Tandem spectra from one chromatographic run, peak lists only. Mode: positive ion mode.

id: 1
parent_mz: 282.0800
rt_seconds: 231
moz: [241.1026,212.0697,199.0524,223.0920,267.0895,223.0556,225.0689,213.8764,221.1013,244.0868,259.1117,240.0785,243.0813,234.9987,211.1096,129.8736,239.0717,235.1609]
relInt: [100,10,10,10,8,8,7,7,6,6,6,6,6,5,5,5,5,4]

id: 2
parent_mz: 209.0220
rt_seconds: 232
moz: [171.0576,96.9619,149.0999,169.0460,171.0238,132.0701,163.0733,179.0844,169.0101,119.0498,126.9476,189.0623,189.0754,171.1172,169.1035,130.9983,193.1008,101.0637]
relInt: [100,98,86,68,66,54,50,49,48,47,45,44,42,41,41,41,40,38]

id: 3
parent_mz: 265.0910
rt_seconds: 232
moz: [207.0995,224.0483,204.9501,221.0661,225.0663,226.0664,249.0740,184.9853,185.0406,224.0337,157.0235,227.0368,251.0929,180.0582,247.0932,229.0849,237.0562,130.0741]
relInt: [100,77,70,65,62,62,56,50,49,48,48,47,44,42,42,41,37,35]

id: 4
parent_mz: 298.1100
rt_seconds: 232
moz: [259.0673,218.0449,130.0672,218.0301,190.0463,211.1405,270.1574,237.0556,260.0469,185.0718,243.1048,255.0734,170.0294,282.0999,219.0473,253.0980,271.1612,157.0809]
relInt: [100,80,64,45,43,42,37,28,26,24,23,22,22,20,19,19,19,17]

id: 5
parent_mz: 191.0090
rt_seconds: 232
moz: [151.0520,163.0717,175.0365,180.0989,174.0562,151.1118,70.9398,110.0104,133.1039,149.0602,165.0769,135.0792,162.0906,149.1034,123.0456,145.0359,162.0585,111.9641]
relInt: [100,85,76,47,44,36,33,33,32,30,30,29,29,26,26,25,25,19]

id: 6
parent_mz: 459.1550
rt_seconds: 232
moz: [376.0957,375.0945,377.0977,332.1056,394.1061,417.1240,130.0664,459.1579]
relInt: [100,24,18,12,8,7,6,5]

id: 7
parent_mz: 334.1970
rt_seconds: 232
moz: [253.0510,295.0781,254.0562,214.0228,319.2051,319.1855,275.1265,273.1331,274.0609,221.0574,292.1029,264.1131,296.0783,172.0402,291.1606,245.1566,189.1085,170.0213]
relInt: [100,76,47,38,33,33,29,26,25,23,22,21,21,21,20,20,16,16]

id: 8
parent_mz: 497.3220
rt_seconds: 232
moz: [497.3184,374.0921,457.1474,184.0795,458.1309,455.1318,130.0660,456.1547,388.1440,430.1663,440.1615,480.2094,152.0232,463.0636,313.0894,480.1597,283.1111,267.0863]
relInt: [100,78,70,52,51,47,42,41,39,39,38,37,36,36,36,35,35,34]

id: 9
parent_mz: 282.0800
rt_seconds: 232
moz: [241.1015,267.0797,243.0828,268.1499,282.0776,184.9940,243.1080,244.0892,185.1350,240.0796,223.0891,205.0774,243.1249,227.0937,249.1309,240.0971,252.0974,263.1296]
relInt: [100,34,33,25,25,19,19,18,17,16,16,14,13,11,11,11,11,9]

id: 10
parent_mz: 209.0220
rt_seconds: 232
moz: [167.0256,192.0209,197.0416,153.0549,193.1024,113.0162,170.9934,128.9487,150.0520,179.0001,196.1241,151.0372,194.0762,169.0065,121.0674,191.0320,129.9358,84.9603]
relInt: [100,59,58,53,46,38,35,33,31,31,31,29,29,29,27,25,23,23]

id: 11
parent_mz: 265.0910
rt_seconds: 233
moz: [184.9972,130.0672,237.1589,207.0955,223.9763,213.0895,225.0941,227.0810,249.0694,223.0852,184.9843,236.0874,233.0696,232.0374,246.0323,246.0647,246.0450,247.0945]
relInt: [100,79,44,34,33,31,30,28,27,26,24,23,22,20,20,19,19,18]

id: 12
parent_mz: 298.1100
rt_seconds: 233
moz: [265.1051,218.0385,266.1108,236.0532,190.0472,259.0601,214.0152,260.0593,130.0691,157.0729,257.0930,237.0948,259.0764,279.1142,281.0482,170.0228,260.0248,265.0481]
relInt: [100,47,33,26,25,24,20,16,15,13,13,12,10,10,10,10,9,9]

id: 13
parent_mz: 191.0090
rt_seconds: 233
moz: [174.0936,173.0942,116.0463,172.0394,133.0635,179.0329,151.1416,179.0835,137.0594,163.0726,147.0679,173.0500,109.9472,162.0899,149.0184,152.0193,152.0615,146.0359]
relInt: [100,95,92,84,76,74,64,62,56,56,53,49,47,43,41,41,38,37]

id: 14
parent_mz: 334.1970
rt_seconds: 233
moz: [253.0528,255.0739,319.1928,297.0919,222.0323,269.0966,255.0575,265.0858,294.0550,254.0503,319.1135,166.0098,297.0634,294.1309,319.1485,293.0996,317.1749,279.0534]
relInt: [100,84,62,41,32,31,29,27,20,19,18,17,17,17,16,16,15,15]

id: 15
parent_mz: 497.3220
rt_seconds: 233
moz: [478.2173,450.2076,283.0862,478.1979,450.2272,269.0984,378.1526,299.0511,479.1834,457.1585,289.0746,481.1016,458.2791,116.1069,422.2085,457.0631,463.2315,343.1768]
relInt: [100,54,51,39,38,38,34,32,32,31,27,24,23,23,23,22,21,21]

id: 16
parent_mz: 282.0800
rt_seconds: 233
moz: [243.1163,241.1015,225.1009,225.0719,243.0798,223.0878,242.1078,185.0797,227.0952,83.0489,171.0556,267.0808,207.0962,167.0651,244.0862,225.0618,187.0785,244.1175]
relInt: [100,53,16,14,11,11,9,8,7,5,5,5,5,5,5,4,4,4]

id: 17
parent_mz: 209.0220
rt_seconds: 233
moz: [167.9784,191.1063,96.9596,194.1142,169.1024,171.0222,196.0901,153.0209,181.0551,169.0437,167.0320,170.1104,139.9661,191.0345,141.0711,130.9381,135.0834,168.9838]
relInt: [100,93,62,56,55,50,45,43,40,35,35,34,33,32,31,29,29,27]

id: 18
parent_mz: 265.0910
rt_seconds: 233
moz: [225.0663,223.0952,205.0785,185.0586,226.0724,265.0910,211.1127,246.1462,178.9707,207.1033,205.0898,225.0854,221.0572,238.1924,209.1366,224.0519,225.0374,249.1518]
relInt: [100,83,65,39,36,35,30,29,28,26,23,22,22,20,20,19,19,19]

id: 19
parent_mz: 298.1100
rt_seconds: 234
moz: [281.0986,242.0462,259.0491,274.0714,218.0412,263.0881,216.0311,273.0587,186.8871,287.0392,258.0351,274.0841,236.0485,265.1033,223.0618,241.0407,173.0931,241.0970]
relInt: [100,67,64,52,39,35,25,23,22,22,21,18,17,16,15,14,13,12]

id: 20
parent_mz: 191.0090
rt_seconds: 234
moz: [151.0545,105.0687,173.0989,145.0985,155.0824,116.0532,153.0172,165.0730,147.0427,162.0921,163.0846,167.0670,173.0249,177.0490,148.0856,175.9203,172.0408,97.0629]
relInt: [100,69,64,62,34,33,32,29,29,28,23,23,23,22,21,21,20,19]

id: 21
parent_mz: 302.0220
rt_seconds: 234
moz: [274.0710,242.0459,259.0434,241.0377,172.0382,275.0698,287.0421,258.0472,265.0630,214.0490,144.0477,257.1374,257.1254,261.0800,223.8720,219.0585,262.0269,213.0490]
relInt: [100,90,77,41,33,26,25,24,20,19,18,17,16,16,15,15,15,15]

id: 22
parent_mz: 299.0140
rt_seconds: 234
moz: [281.0928,257.0999,274.0722,259.0455,242.0462,218.0395,283.0750,263.0833,241.1009,287.0414,239.0834,243.0570,217.9911,241.0334,172.0578,214.0506,281.0567,241.0524]
relInt: [100,75,66,63,56,41,40,32,32,29,28,28,25,23,22,21,20,18]

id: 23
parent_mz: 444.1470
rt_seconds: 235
moz: [136.0614,427.1578,426.1453,279.0955,403.1646,398.1536,402.1901,399.1578,322.0501,161.0936,270.0931,329.1361,157.0844,386.0528,403.1107,405.1779,403.1352,221.0473]
relInt: [100,92,78,76,71,65,53,52,52,46,45,44,42,40,40,39,38,38]

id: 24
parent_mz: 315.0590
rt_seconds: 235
moz: [269.0936,276.0451,299.1371,276.0899,255.1739,241.0984,297.0733,297.0960,273.1140,297.1882,302.2025,255.0746,225.1094,232.9863,254.0856,237.1286,315.0609,159.0820]
relInt: [100,51,46,39,39,38,34,32,32,30,29,29,28,25,25,25,24,23]

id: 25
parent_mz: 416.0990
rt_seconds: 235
moz: [375.1820,377.1101,377.1867,399.1455,376.1024,401.1743,167.0654,233.0844,179.0826,341.1557,397.1447,377.2097,399.2228,375.1527,399.1748,387.1357,317.9628,291.0325]
relInt: [100,89,82,74,71,60,59,57,57,57,56,56,55,55,42,41,39,38]

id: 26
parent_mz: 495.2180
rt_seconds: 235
moz: [322.1476,417.2445,423.2405,206.0416,431.2002,423.2102,476.3109,177.0916,459.1966,219.0236,259.1524,478.2853,360.1543,147.0473,441.1885,415.4245,119.0545,414.0316]
relInt: [100,100,96,92,88,75,68,65,62,60,57,56,53,51,50,49,48,48]

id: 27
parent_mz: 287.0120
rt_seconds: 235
moz: [271.1430,188.9060,243.1419,204.9608,176.9383,247.0538,106.0712,272.1577,243.1578,246.0316,127.0794,201.0817,229.1211,206.9166,245.9900,271.1661,185.9966,268.1110]
relInt: [100,68,35,26,25,24,21,20,19,17,16,14,14,14,14,13,12,11]

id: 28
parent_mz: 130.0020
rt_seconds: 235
moz: [91.0573,77.0373,117.1137,128.0714,103.0538,127.0543]
relInt: [100,57,47,37,32,31]

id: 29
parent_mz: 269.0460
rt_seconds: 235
moz: [227.0816,229.1020,243.1171,195.1142,243.1472,188.0014,211.0598,230.0656,240.0741,254.1421,251.0551,253.0672,229.0776,182.0690,197.1383,254.0998,253.0958,185.1304]
relInt: [100,87,56,41,40,39,38,35,30,29,29,29,26,25,24,22,21,20]

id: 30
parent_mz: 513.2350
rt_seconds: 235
moz: [177.0542,145.0284,323.0901,477.2269,84.0818,117.0343,498.2924,324.0929,81.0313,431.1112,249.1718,294.1646,495.1815,497.2534,218.1332,337.1075,384.0143,178.0551]
relInt: [100,68,29,27,13,12,12,11,9,9,8,8,8,8,7,6,6,6]

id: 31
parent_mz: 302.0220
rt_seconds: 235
moz: [177.0541,285.1251,274.0764,147.0154,284.2658,242.0993,219.0115,287.1542,227.0845,179.0316,269.0830,257.1580,264.0481,283.1068,284.1004,172.0393,240.0647,263.0236]
relInt: [100,42,28,27,24,21,18,18,17,17,16,16,15,15,14,14,14,13]

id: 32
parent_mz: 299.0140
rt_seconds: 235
moz: [177.0569,259.0866,257.0891,239.0838,257.1024,241.0955,253.1066,281.1058,281.1569,283.1749,286.0804,178.0557,227.0783,169.1030,219.0105,269.0836,105.0732,257.0695]
relInt: [100,60,59,52,51,41,39,32,32,30,27,26,25,25,25,23,23,23]

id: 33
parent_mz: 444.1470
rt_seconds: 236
moz: [136.0587,428.2885,405.1549,403.1560,407.1505,386.1208,377.1957,253.0701,404.1108,317.1545,429.1588,410.2329,403.1168,333.1268,323.2095,317.1019,286.0304,255.0379]
relInt: [100,90,81,69,68,59,59,53,49,48,46,40,40,40,39,39,38,37]

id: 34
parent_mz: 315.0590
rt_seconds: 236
moz: [298.1381,298.1508,301.0693,232.0605,299.1507,190.0468,300.1683,214.0515,296.1265,275.0496,219.0623,270.1453,297.1903,233.0803,151.0390,299.1963,299.1347,297.1271]
relInt: [100,73,52,47,38,35,34,29,28,25,24,23,23,23,22,21,21,20]

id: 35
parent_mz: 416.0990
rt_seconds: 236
moz: [335.1810,206.1226,375.1737,131.0450,181.0464,233.0786,399.1712,400.1270,370.1248,167.0759,325.1339,374.1667,292.0784,303.1471,333.1597,375.1354,310.0727,359.1068]
relInt: [100,45,42,31,27,26,26,25,24,24,24,21,21,21,20,20,19,19]

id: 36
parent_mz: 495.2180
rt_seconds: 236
moz: [416.0794,398.0698,417.0920,387.0660,414.0789,450.1816,359.0784,411.0785,415.0646,184.0768,439.2145,443.2006,477.2108]
relInt: [100,15,9,9,8,8,7,6,6,5,5,5,4]

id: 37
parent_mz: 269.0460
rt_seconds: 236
moz: [253.1017,200.0706,243.0969,244.0939,188.0716,227.0367,227.0869,251.1421,188.0826,253.0660,162.0541,233.0755,186.0568,251.0565,148.0419,139.1131,223.1528,227.0716]
relInt: [100,76,76,68,60,53,50,48,46,44,43,42,41,38,37,37,33,31]

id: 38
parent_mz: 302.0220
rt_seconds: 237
moz: [287.1569,259.1674,146.0646,266.1118,221.0316,177.0561,176.0291,265.0545,259.0984,265.0668,285.1293,265.1003,265.1333,287.1184,198.1174,199.0951,263.0575,221.9980]
relInt: [100,97,91,85,83,83,81,76,73,72,71,68,65,63,61,61,60,58]

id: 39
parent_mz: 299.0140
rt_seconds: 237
moz: [280.1341,200.0706,281.1375,258.1047,261.0369,282.1484,214.0506,228.0699,131.0891,280.1159,270.1529,259.0612,271.1542,242.1425,211.1106,257.0967,284.0613,202.0461]
relInt: [100,74,72,43,41,41,40,39,37,34,34,31,31,29,25,24,22,21]

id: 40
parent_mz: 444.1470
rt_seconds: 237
moz: [386.1171,358.1237,405.1296,404.1155,403.1720,384.2444,136.0610,361.1150,231.0508,426.3126,306.0544,229.0710,407.1538,119.0886,404.1370,405.2102,318.0602,403.1409]
relInt: [100,57,50,38,35,32,30,28,25,24,22,21,21,19,19,19,17,17]

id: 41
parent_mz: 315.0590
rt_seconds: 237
moz: [298.1431,232.0607,299.1457,214.0504,186.0543,270.1519,162.0588,119.0900,202.0522,260.0912,299.1035,280.1360,214.0961,281.1382,270.1315,277.1460,246.0776,233.0626]
relInt: [100,21,20,17,14,10,7,7,6,6,6,5,5,5,5,5,5,5]

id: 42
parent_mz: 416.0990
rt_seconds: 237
moz: [181.0474,377.1941,167.0724,399.1740,375.1840,401.1606,377.1418,236.0180,370.0977,311.1321,289.0835,249.1169,358.1161,131.0857,375.1367,305.0923,195.0697,189.0908]
relInt: [100,81,75,74,71,46,39,38,38,34,33,33,32,32,31,31,30,30]

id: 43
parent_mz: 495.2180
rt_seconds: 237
moz: [416.0781,367.0876,415.0846,372.0822,414.0833,453.3155,398.0684,495.2145,387.0791,417.0946,479.1799,463.2047,461.2031,316.1495,352.0629,417.0652,297.0808,236.9820]
relInt: [100,12,11,9,9,9,9,8,8,7,6,6,6,6,6,5,5,5]

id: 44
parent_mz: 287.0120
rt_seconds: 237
moz: [209.0029,249.0420,249.1570,206.9164,252.9567,185.0734,243.0593,139.9861,269.1548,165.0100,197.0706,268.1190,207.0828,243.1033,110.0294,229.0589,212.0070,188.9086]
relInt: [100,61,55,50,49,48,42,41,41,38,36,35,33,33,31,31,30,30]

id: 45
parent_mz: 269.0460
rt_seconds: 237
moz: [243.1068,206.1164,213.0679,229.0664,169.0842,147.0745,169.1066,209.0976,253.0955,253.1176,124.0431,232.0224,209.1335,228.0482,229.1064,145.0983,182.0226,227.0453]
relInt: [100,94,83,80,78,70,61,55,54,53,53,50,49,46,45,45,40,40]

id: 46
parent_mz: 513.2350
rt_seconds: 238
moz: [177.0560,145.0292,304.0862,303.0877,498.1197,513.2300,117.0374,178.0546]
relInt: [100,48,10,6,5,5,5,5]

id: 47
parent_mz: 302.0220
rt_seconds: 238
moz: [257.0391,285.1789,216.1384,213.0449,203.0763,261.0726,258.0490,120.0827,102.0917,276.0469,261.1569,287.1739,264.0793,262.0321,171.0291,155.0388,245.0726,275.0442]
relInt: [100,33,22,17,16,16,15,13,13,12,11,11,11,10,10,9,9,9]

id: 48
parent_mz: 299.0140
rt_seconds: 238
moz: [257.0380,261.1606,241.0631,275.0456,120.0816,199.0567,281.0489,211.0658,282.1429,283.1221,258.0444,181.0084,214.0490,281.0969,253.1015,199.1561,283.1848,281.1415]
relInt: [100,18,16,15,14,14,11,9,9,8,8,8,8,8,8,8,8,7]

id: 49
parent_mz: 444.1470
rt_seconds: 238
moz: [403.1666,405.1795,406.1577,375.1737,217.1726,429.2179,275.0325,304.1857,287.0814,399.2303,427.2261,410.0495,316.0736,240.0695,303.0786,317.0631,279.0692,315.0775]
relInt: [100,94,92,89,79,72,69,69,67,67,60,58,56,52,52,51,49,49]

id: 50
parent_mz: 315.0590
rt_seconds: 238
moz: [177.0555,298.1596,215.0564,275.0521,298.0753,298.1219,300.0865,146.0332,145.0290,168.0922,296.9684,188.1084,195.0613,161.0930,299.1548,162.0557,223.0534,297.1919]
relInt: [100,56,55,51,50,46,41,39,39,38,38,36,35,34,33,32,32,31]

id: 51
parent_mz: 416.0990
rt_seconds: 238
moz: [401.1642,377.1355,219.1039,181.0520,181.0063,333.1640,373.1351,147.0877,345.1563,358.1208,239.1028,159.0743,351.1715,377.1147,397.1906,369.1886,279.1627,335.1848]
relInt: [100,60,57,54,46,46,40,31,29,28,27,27,27,27,26,25,24,24]

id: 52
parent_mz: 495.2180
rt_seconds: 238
moz: [453.3063,102.0881,417.0772,416.0804,385.2090,439.1140,289.0522,438.0431,457.1465,323.0864,453.3369,177.0572,451.1891,389.0894,419.0103,280.0072,478.0285,423.1349]
relInt: [100,79,75,71,56,53,45,42,42,39,37,35,35,33,33,31,31,29]

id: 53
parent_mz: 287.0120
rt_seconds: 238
moz: [230.1035,223.1340,229.0595,208.9988,105.0684,206.9160,197.0744,241.0989,188.9099,119.0840,214.0404,228.1201,257.0476,269.1264,147.0871,246.0775,249.0342,150.1064]
relInt: [100,69,47,46,43,43,43,39,39,38,37,36,35,33,31,31,29,28]

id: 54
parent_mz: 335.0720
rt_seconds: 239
moz: [181.0499,317.0985,153.0551,181.0108,297.0920,318.0954,279.0784,182.0552,143.0258,295.1221,273.1077,305.0954,295.1079,253.0511,191.1511,279.1086,293.1021,289.1937]
relInt: [100,90,20,18,15,14,13,8,8,8,7,7,6,6,5,5,5,5]

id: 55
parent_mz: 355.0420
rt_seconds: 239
moz: [294.2421,276.2308,295.2429,317.0982,319.1503,238.0654,277.2289,323.0927,302.2140,277.2145,143.0900,337.1075,339.0736,314.0630,295.1035,269.1170,296.9795,201.0522]
relInt: [100,28,23,13,11,11,11,10,9,9,8,8,7,7,7,7,7,6]

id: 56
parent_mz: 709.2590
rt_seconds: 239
moz: [403.0972,199.0354,463.0834,177.0559,145.0269,404.0995,197.0741,281.0522,421.1001,386.0801,133.0869,506.0800,191.1103,673.3452,461.0962,468.9422,625.1576,117.0318]
relInt: [100,37,35,32,28,26,23,22,21,20,18,18,18,17,16,16,16,15]

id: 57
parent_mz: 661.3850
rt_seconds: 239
moz: [177.0542,381.1160,145.0305,127.0386,321.0985,178.0575,109.0295,99.0454,102.0956,382.1239,321.0859,363.1109,128.1115]
relInt: [100,49,35,20,12,10,9,8,7,6,5,5,4]

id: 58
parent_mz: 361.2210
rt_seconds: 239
moz: [338.2284,347.1102,321.1291,302.1949,317.1700,314.1565,177.0534,321.1584,303.1179,306.1046,319.1045,107.0866,321.1007,345.1696,133.1046,281.0442,319.1237,277.0968]
relInt: [100,71,67,62,60,50,48,48,48,43,42,42,38,37,35,34,34,32]

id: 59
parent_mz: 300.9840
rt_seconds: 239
moz: [151.0405,259.0974,217.0611,261.1128,177.0551,243.0874,181.0491,257.0344,299.0547,197.0713,143.0519,265.1547,282.0772,179.0871,267.1519,261.0310,260.1172,285.0774]
relInt: [100,56,38,37,35,33,31,30,30,29,28,27,25,24,23,22,21,20]

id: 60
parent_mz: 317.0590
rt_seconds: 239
moz: [298.1450,279.0926,300.1926,232.0615,301.0997,162.0573,279.0338,287.2024,93.0709,299.1454,277.0286,176.0706,277.0872,235.0571,239.0886,231.0534,285.0835,275.0923]
relInt: [100,82,63,61,39,36,32,29,28,28,28,27,27,26,25,25,24,24]

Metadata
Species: Lecanicillium psalliotae
MS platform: Xevo TQ MS
Medium: brown rice
Strain: H35
Dataset: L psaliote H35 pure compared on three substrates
